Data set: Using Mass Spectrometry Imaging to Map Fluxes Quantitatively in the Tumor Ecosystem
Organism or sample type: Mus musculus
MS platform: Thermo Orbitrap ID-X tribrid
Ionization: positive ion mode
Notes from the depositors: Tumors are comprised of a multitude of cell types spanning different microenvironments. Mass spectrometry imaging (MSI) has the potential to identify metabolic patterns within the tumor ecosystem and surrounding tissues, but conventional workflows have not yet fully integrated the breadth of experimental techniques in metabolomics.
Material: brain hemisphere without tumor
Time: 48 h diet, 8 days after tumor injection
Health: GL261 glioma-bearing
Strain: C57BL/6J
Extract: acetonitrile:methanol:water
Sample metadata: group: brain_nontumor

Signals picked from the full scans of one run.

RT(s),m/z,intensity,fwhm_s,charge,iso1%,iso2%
200,219.139,8.6e3,23,-,-,-
200,100.075,5.8e3,9,-,-,-
200,171.149,5.4e3,51,-,-,-
200,137.059,4.6e3,17,-,-,-
200,203.139,4.5e3,21,-,-,-
200,731.583,3.7e3,30,-,-,-
200,239.149,2.7e3,15,-,-,-
202,173.478,2.7e4,19,-,-,-
202,187.108,2.0e4,11,-,-,-
202,93.045,1.2e4,40,-,-,-
202,123.100,1.1e4,21,-,-,-
202,90.021,9.1e3,23,-,-,-
202,74.096,7.2e3,17,-,-,-
202,92.033,6.5e3,41,-,-,-
202,193.100,5.2e3,23,-,-,-
202,162.038,3.7e3,15,-,-,-
202,838.549,3.6e3,17,-,-,-
202,202.144,3.4e3,11,-,-,-
204,127.073,2.3e4,9,-,-,-
204,194.103,1.9e4,11,-,-,-
204,140.050,7.1e3,8,-,-,-
204,117.032,6.3e3,34,-,-,-
204,221.113,6.0e3,19,-,-,-
204,215.082,5.8e3,15,-,-,-
204,732.554,5.7e3,34,-,-,-
204,335.006,5.3e3,15,-,-,-
204,152.070,4.7e3,15,-,-,-
204,142.086,3.6e3,38,-,-,-
206,439.353,4.0e4,38,1,28,-
206,190.107,1.7e4,38,-,-,-
206,195.107,1.6e4,9,-,-,-
206,196.110,1.4e4,11,-,-,-
206,218.092,8.4e3,13,-,-,-
206,125.107,5.1e3,11,-,-,-
206,829.695,4.9e3,26,-,-,-
206,177.077,4.8e3,9,-,-,-
206,282.191,3.2e3,30,-,-,-
206,130.050,3.0e3,10,-,-,-
208,120.079,3.1e4,8,-,-,-
208,166.084,2.3e4,8,-,-,-
208,138.091,2.0e4,11,-,-,-
208,133.060,1.3e4,17,-,-,-
208,216.086,1.1e4,15,-,-,-
208,100.076,9.1e3,33,-,-,-
208,139.061,7.4e3,10,-,-,-
208,217.089,7.0e3,15,-,-,-
208,214.079,6.4e3,13,-,-,-
208,207.133,6.0e3,10,-,-,-
208,239.994,5.0e3,21,-,-,-
210,193.100,1.9e4,15,-,-,-
210,135.067,1.6e4,13,-,-,-
210,192.097,1.4e4,21,-,-,-
210,134.063,1.3e4,13,-,-,-
210,666.586,1.1e4,36,-,-,-
210,191.094,9.2e3,17,-,-,-
210,215.082,8.7e3,10,-,-,-
210,206.154,6.6e3,38,-,-,-
210,176.074,5.9e3,11,-,-,-
210,123.964,5.9e3,8,-,-,-
210,88.058,5.7e3,15,-,-,-
210,179.084,5.4e3,13,-,-,-
210,774.632,5.0e3,15,-,-,-
210,213.075,4.9e3,15,-,-,-
210,423.183,4.5e3,10,-,-,-
210,228.195,4.2e3,23,-,-,-
210,790.537,3.5e3,21,-,-,-
210,175.070,2.9e3,10,-,-,-
210,765.525,2.9e3,17,-,-,-
210,103.131,2.8e3,17,-,-,-
210,86.051,2.6e3,23,-,-,-
212,212.092,6.5e4,19,-,-,-
212,167.089,5.6e4,8,-,-,-
212,91.054,1.8e4,8,-,-,-
212,118.064,1.5e4,8,-,-,-
212,166.072,8.7e3,11,-,-,-
212,469.938,6.2e3,29,-,-,-
212,790.559,6.1e3,19,-,-,-
212,132.057,5.0e3,11,-,-,-
214,103.053,6.5e4,8,1,9,-
214,302.125,2.2e4,15,1,29,-
214,173.477,2.2e4,19,-,-,-
214,241.151,1.0e4,21,-,-,-
214,112.050,9.9e3,19,-,-,-
214,158.154,8.8e3,56,-,-,-
214,107.060,7.4e3,11,-,-,-
214,728.559,6.8e3,49,-,-,-
214,303.146,6.0e3,11,-,-,-
214,284.295,5.9e3,30,-,-,-
214,226.180,5.6e3,49,-,-,-
214,765.603,5.6e3,13,-,-,-
214,178.080,4.7e3,11,-,-,-
214,189.087,4.7e3,23,-,-,-
214,194.117,4.6e3,21,-,-,-
214,536.165,4.4e3,19,-,-,-
214,242.284,2.8e3,29,-,-,-
214,87.055,2.8e3,25,-,-,-
214,181.055,2.6e3,25,-,-,-
214,190.090,2.5e3,10,-,-,-
216,89.060,7.6e3,13,-,-,-
216,298.114,5.9e3,13,-,-,-
216,404.218,5.8e3,13,-,-,-
216,125.107,4.9e3,21,-,-,-
216,108.068,4.7e3,21,-,-,-
216,77.039,4.4e3,10,-,-,-
216,269.124,4.3e3,15,-,-,-
216,96.044,3.8e3,25,-,-,-
216,149.023,3.0e3,17,-,-,-
216,366.319,3.0e3,23,-,-,-
216,126.055,2.8e3,29,-,-,-
216,190.086,2.8e3,10,-,-,-
216,547.916,2.6e3,21,-,-,-
217,149.060,2.7e4,8,-,-,-
217,102.046,2.4e4,11,-,-,-
217,130.159,2.2e4,13,-,-,-
217,114.091,2.1e4,27,-,-,-
217,93.070,1.5e4,11,-,-,-
217,428.205,1.3e4,17,-,-,-
217,119.073,1.3e4,10,-,-,-
217,88.112,1.1e4,17,-,-,-
217,115.087,9.2e3,10,-,-,-
217,123.964,8.5e3,10,-,-,-
217,86.060,8.3e3,13,-,-,-
217,95.060,7.9e3,11,-,-,-
217,144.102,7.8e3,23,-,-,-
217,74.096,7.1e3,11,-,-,-
217,95.049,7.0e3,15,-,-,-
217,151.096,6.5e3,8,-,-,-
217,104.107,6.0e3,19,-,-,-
217,222.149,5.7e3,61,-,-,-
217,167.083,5.6e3,6,-,-,-
217,121.077,5.3e3,8,-,-,-
217,90.055,5.2e3,42,-,-,-
217,656.434,5.1e3,19,-,-,-
217,99.055,5.0e3,55,-,-,-
217,522.002,4.5e3,8,-,-,-
217,277.128,4.0e3,21,-,-,-
217,126.091,4.0e3,36,-,-,-
217,113.071,4.0e3,31,-,-,-
217,749.619,3.7e3,32,-,-,-
217,405.221,3.7e3,15,-,-,-
217,113.060,3.6e3,15,-,-,-
217,84.044,3.4e3,25,-,-,-
217,154.086,3.4e3,29,-,-,-
217,146.027,3.3e3,21,-,-,-
217,105.070,3.2e3,23,-,-,-
217,112.076,3.0e3,25,-,-,-
217,244.190,2.9e3,19,-,-,-
217,124.076,2.9e3,29,-,-,-
217,113.107,2.9e3,23,-,-,-
217,759.636,2.8e3,21,-,-,-
217,164.107,2.7e3,25,-,-,-
219,103.053,6.8e4,10,-,-,-
219,76.076,6.8e4,13,-,-,-
219,91.054,5.6e4,11,1,8,-
219,146.980,5.3e4,29,-,-,-
219,131.049,3.3e4,11,-,-,-
219,121.966,1.5e4,23,-,-,-
219,76.075,1.4e4,15,-,-,-
219,83.060,1.0e4,36,-,-,-
219,107.049,9.1e3,10,-,-,-
219,172.116,8.8e3,27,-,-,-
219,244.063,6.8e3,13,-,-,-
219,276.180,6.8e3,15,-,-,-
219,72.081,6.0e3,40,-,-,-
219,103.956,5.6e3,33,-,-,-
219,193.143,5.6e3,29,-,-,-
219,125.071,5.5e3,34,-,-,-
219,88.076,4.9e3,19,-,-,-
219,93.034,4.8e3,53,-,-,-
219,592.457,4.7e3,13,-,-,-
219,87.044,4.4e3,25,-,-,-
219,791.625,4.4e3,25,-,-,-
219,200.128,4.2e3,29,-,-,-
219,278.187,3.7e3,15,-,-,-
219,130.050,3.5e3,11,-,-,-
219,115.069,3.5e3,31,-,-,-
219,748.616,3.5e3,23,-,-,-
219,129.066,3.2e3,25,-,-,-
219,112.087,2.7e3,23,-,-,-
219,201.087,2.7e3,17,-,-,-
219,162.022,2.6e3,33,-,-,-
221,194.084,4.1e4,17,-,-,-
221,268.099,1.8e4,10,-,-,-
221,131.048,5.9e3,23,-,-,-
221,235.913,5.8e3,19,-,-,-
221,131.118,5.5e3,23,-,-,-
221,280.194,5.1e3,13,-,-,-
221,227.139,3.5e3,23,-,-,-
221,180.102,3.4e3,25,-,-,-
221,127.086,3.3e3,15,-,-,-
221,138.068,2.7e3,13,-,-,-
223,112.050,7.6e4,10,1,13,11
223,157.059,1.4e4,11,-,-,-
223,365.316,1.3e4,34,-,-,-
223,118.123,8.1e3,74,-,-,-
223,115.061,7.5e3,11,-,-,-
223,90.021,6.9e3,15,-,-,-
223,116.063,3.8e3,12,-,-,-
223,128.071,3.0e3,27,-,-,-
223,82.052,2.7e3,12,-,-,-
223,196.080,2.6e3,19,-,-,-
223,100.112,2.5e3,15,-,-,-
225,91.028,2.9e4,34,-,-,-
225,90.091,9.8e3,19,-,-,-
225,108.068,4.9e3,13,-,-,-
225,107.060,4.6e3,12,-,-,-
225,180.052,2.7e3,17,-,-,-
225,126.066,2.6e3,19,-,-,-
227,104.071,6.7e4,28,-,-,-
227,213.095,7.2e3,21,-,-,-
227,233.915,6.6e3,29,-,-,-
227,162.112,5.6e3,15,-,-,-
227,193.133,4.8e3,21,-,-,-
227,169.086,3.4e3,23,-,-,-
229,127.073,5.0e4,38,-,-,-
229,118.085,4.9e4,8,-,-,-
229,111.055,3.4e4,23,-,-,-
229,81.044,3.2e4,13,-,-,-
229,144.980,1.6e4,31,-,-,-
229,171.110,1.4e4,34,-,-,-
229,83.060,1.1e4,13,-,-,-
229,98.984,1.1e4,10,-,-,-
229,80.045,8.5e3,29,-,-,-
229,123.080,8.0e3,27,-,-,-
229,835.603,5.7e3,34,-,-,-
229,116.064,5.0e3,10,-,-,-
229,738.582,4.9e3,13,-,-,-
229,195.088,4.1e3,17,-,-,-
229,175.107,3.8e3,6,-,-,-
229,332.185,3.3e3,23,-,-,-
229,746.569,2.6e3,12,-,-,-
231,137.065,7.5e3,8,-,-,-
231,158.064,6.0e3,13,-,-,-
231,214.099,5.0e3,25,-,-,-
231,110.071,4.5e3,25,-,-,-
231,93.034,4.4e3,10,-,-,-
231,90.055,4.0e3,13,-,-,-
233,762.599,2.2e4,36,-,-,-
233,157.058,9.6e3,8,-,-,-
233,95.060,7.8e3,15,-,-,-
233,194.081,5.8e3,27,-,-,-
233,192.050,4.9e3,10,-,-,-
233,733.557,3.9e3,12,-,-,-
235,194.084,6.2e4,29,-,-,-
235,239.139,4.5e4,90,1,17,-
235,262.160,3.3e4,17,-,-,-
235,90.021,8.0e3,8,-,-,-
235,310.176,6.4e3,47,-,-,-
235,170.117,5.2e3,21,-,-,-
235,74.096,4.6e3,11,-,-,-
235,124.087,3.8e3,33,-,-,-
235,274.092,3.8e3,11,-,-,-
237,98.984,2.2e4,20,-,-,-
237,147.056,1.3e4,6,-,-,-
238,130.159,2.9e4,20,-,-,-
238,693.172,2.7e4,7,-,-,-
238,138.091,2.6e4,26,-,-,-
238,121.966,2.3e4,17,-,-,-
238,550.627,1.9e4,13,-,-,-
238,88.112,1.7e4,33,-,-,-
238,736.576,1.6e4,50,-,-,-
240,139.050,6.7e4,19,-,-,-
240,102.128,5.5e4,42,-,-,-
240,688.156,3.6e4,9,-,-,-
240,427.378,2.6e4,24,-,-,-
240,106.052,1.2e4,27,-,-,-
240,83.060,1.1e4,16,-,-,-
240,206.142,1.1e4,18,-,-,-
240,118.092,1.0e4,15,-,-,-
242,204.117,5.5e4,20,-,-,-
242,147.056,4.7e4,11,-,-,-
242,142.062,2.6e4,9,-,-,-
242,119.083,1.9e4,13,-,-,-
242,103.075,1.9e4,13,-,-,-
242,90.091,1.6e4,20,-,-,-
242,93.045,1.5e4,24,-,-,-
242,95.060,1.1e4,22,-,-,-
242,777.641,1.1e4,13,-,-,-
244,110.035,6.4e4,7,-,-,-
244,144.102,5.8e4,11,-,-,-
244,145.049,3.6e4,9,-,-,-
244,116.143,2.9e4,43,-,-,-
244,202.180,2.7e4,86,-,-,-
244,764.598,2.5e4,11,-,-,-
244,122.095,2.4e4,18,-,-,-
244,297.090,2.3e4,16,-,-,-
244,89.060,1.9e4,22,-,-,-
244,155.010,1.8e4,24,-,-,-
244,123.100,1.6e4,20,-,-,-
246,296.087,6.0e4,22,-,-,-
246,85.028,4.8e4,9,-,-,-
246,762.599,3.4e4,11,-,-,-
246,274.100,3.4e4,12,-,-,-
246,241.151,1.7e4,27,-,-,-
249,94.040,2.0e4,11,-,-,-
249,137.056,1.7e4,9,-,-,-
249,145.133,8.4e3,24,-,-,-
249,112.042,7.3e3,9,-,-,-
251,272.098,8.0e4,14,-,-,-
251,546.199,8.0e4,14,-,-,-
251,549.209,7.7e4,11,1,39,-
251,540.179,7.3e4,14,-,-,-
251,167.093,5.6e4,7,-,-,-
251,564.167,5.6e4,14,1,28,23
251,277.115,5.1e4,14,-,-,-
251,327.141,4.3e4,14,-,-,-
251,190.107,4.2e4,43,-,-,-
251,559.151,4.1e4,12,1,21,-
251,138.041,2.9e4,20,-,-,-
251,332.158,2.0e4,11,-,-,-
251,135.067,1.8e4,7,-,-,-
251,294.080,1.3e4,16,-,-,-
251,163.079,1.2e4,7,-,-,-
251,752.558,9.4e3,20,-,-,-
251,100.076,8.4e3,27,-,-,-
251,74.096,6.0e3,16,-,-,-
253,166.089,5.2e4,7,-,-,-
253,102.128,4.9e4,11,-,-,-
253,165.086,4.5e4,9,-,-,-
253,164.083,2.7e4,9,-,-,-
253,278.118,2.6e4,14,-,-,-
253,162.076,2.3e4,5,-,-,-
253,133.060,2.1e4,9,-,-,-
253,134.063,2.0e4,7,-,-,-
253,179.085,1.3e4,7,-,-,-
253,567.177,1.3e4,11,-,-,-
253,312.060,1.3e4,12,-,-,-
253,569.184,1.2e4,9,-,-,-
253,139.097,1.2e4,7,-,-,-
253,563.164,1.1e4,9,-,-,-
253,130.086,8.8e3,13,-,-,-
253,162.058,7.4e3,7,-,-,-
253,93.034,6.8e3,22,-,-,-
253,130.050,6.7e3,16,-,-,-
253,107.060,5.7e3,9,-,-,-
255,307.044,1.9e4,12,-,-,-
255,180.088,1.3e4,14,-,-,-
255,164.092,1.3e4,14,-,-,-
255,82.048,5.6e3,13,-,-,-
255,118.122,4.9e3,11,-,-,-
256,212.092,6.8e4,12,-,-,-
256,336.053,2.0e4,7,-,-,-
256,93.045,8.3e3,17,-,-,-
256,127.050,7.3e3,9,-,-,-
256,92.032,6.6e3,5,-,-,-
256,171.149,4.7e3,59,-,-,-
256,104.107,4.2e3,15,-,-,-
258,138.055,6.8e4,11,-,-,-
258,338.050,4.8e4,9,-,-,-
258,713.067,4.1e4,9,-,-,-
258,711.070,3.2e4,9,-,-,-
258,715.064,2.6e4,11,-,-,-
258,285.047,2.3e4,7,-,-,-
258,342.044,1.8e4,7,-,-,-
258,717.061,1.7e4,7,-,-,-
258,168.069,7.8e3,7,-,-,-
258,218.113,7.2e3,7,-,-,-
258,91.054,4.4e3,15,-,-,-
260,150.057,5.4e4,7,-,-,-
260,127.073,4.7e4,7,-,-,-
260,87.100,2.2e4,9,-,-,-
260,130.159,1.9e4,14,-,-,-
260,179.048,1.7e4,7,-,-,-
260,114.091,1.7e4,35,-,-,-
260,252.158,8.9e3,11,-,-,-
260,69.070,8.3e3,9,-,-,-
260,748.527,7.0e3,40,-,-,-
260,108.068,5.8e3,40,-,-,-
260,786.600,5.0e3,15,-,-,-
260,125.107,4.5e3,23,-,-,-
260,113.034,4.0e3,13,-,-,-
260,77.013,3.1e3,40,-,-,-
260,809.581,3.0e3,13,-,-,-
262,105.045,4.6e4,68,-,-,-
262,93.040,2.9e4,11,-,-,-
262,173.092,1.9e4,9,1,17,-
262,88.112,1.4e4,9,-,-,-
262,121.086,1.3e4,15,-,-,-
262,401.251,1.0e4,13,-,-,-
262,80.045,9.0e3,13,-,-,-
262,793.557,8.3e3,28,-,-,-
262,207.098,8.1e3,9,-,-,-
262,116.071,7.8e3,9,-,-,-
262,192.050,6.5e3,21,-,-,-
262,220.081,6.2e3,13,-,-,-
262,189.087,6.0e3,11,-,-,-
262,80.024,5.9e3,21,-,-,-
262,195.088,5.3e3,27,-,-,-
262,147.076,5.2e3,13,-,-,-
262,194.117,5.1e3,17,-,-,-
262,126.055,4.9e3,19,-,-,-
262,116.037,4.4e3,19,-,-,-
262,834.600,4.3e3,17,-,-,-
262,132.065,3.4e3,25,-,-,-
262,129.066,3.1e3,34,-,-,-
262,169.086,2.9e3,13,-,-,-
262,150.077,2.7e3,34,-,-,-
264,133.030,4.0e4,9,1,11,-
264,104.037,4.0e4,68,-,-,-
264,102.054,1.1e4,17,-,-,-
